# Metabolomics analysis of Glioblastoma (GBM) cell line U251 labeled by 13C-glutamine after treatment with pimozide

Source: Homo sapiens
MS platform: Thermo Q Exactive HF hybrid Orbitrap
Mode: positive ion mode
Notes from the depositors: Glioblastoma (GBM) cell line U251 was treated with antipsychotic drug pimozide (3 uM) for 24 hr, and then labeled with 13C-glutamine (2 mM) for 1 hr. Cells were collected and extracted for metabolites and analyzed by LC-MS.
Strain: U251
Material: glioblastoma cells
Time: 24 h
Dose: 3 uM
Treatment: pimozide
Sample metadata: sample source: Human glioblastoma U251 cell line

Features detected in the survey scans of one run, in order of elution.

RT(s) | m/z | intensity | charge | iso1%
549 | 142.122 | 2.1e5 | - | -
549 | 124.097 | 2.1e5 | - | -
549 | 313.106 | 2.0e5 | - | -
549 | 118.122 | 1.9e5 | - | -
549 | 251.166 | 1.9e5 | - | -
549 | 202.180 | 1.3e6 | 1 | 12
549 | 102.128 | 1.0e6 | 1 | 8
549 | 401.711 | 1.7e5 | 2 | 47
549 | 192.102 | 1.7e5 | - | -
549 | 89.071 | 2.8e5 | - | -
549 | 252.162 | 2.3e5 | - | -
549 | 159.149 | 2.1e5 | - | -
549 | 102.115 | 1.7e5 | - | -
549 | 330.104 | 3.3e5 | 2 | 27
549 | 185.165 | 9.6e5 | 1 | 12
549 | 327.596 | 3.0e5 | 1 | 16
550 | 209.092 | 2.3e5 | - | -
550 | 152.056 | 1.1e6 | - | -
550 | 327.140 | 5.1e5 | 1 | 15
550 | 342.151 | 1.7e5 | 1 | 27
550 | 252.109 | 1.0e6 | - | -
550 | 269.088 | 7.1e5 | 1 | 13
551 | 189.052 | 3.0e5 | - | -
551 | 168.123 | 8.8e5 | 1 | 6
551 | 229.202 | 4.2e5 | 1 | 14
553 | 199.180 | 3.0e5 | 1 | 12
554 | 311.146 | 2.7e5 | - | -
554 | 484.974 | 1.8e5 | - | -
556 | 290.085 | 1.9e5 | - | -
557 | 502.002 | 2.9e5 | - | -
558 | 129.138 | 5.0e5 | - | -
558 | 189.052 | 2.0e5 | - | -
559 | 171.149 | 8.1e5 | 1 | 10
560 | 177.102 | 2.5e5 | - | -
560 | 267.120 | 2.7e5 | - | -
560 | 345.130 | 3.9e5 | - | -
560 | 357.130 | 2.2e5 | - | -
560 | 301.104 | 2.6e5 | - | -
561 | 280.090 | 4.0e5 | - | -
561 | 262.164 | 5.5e5 | - | -
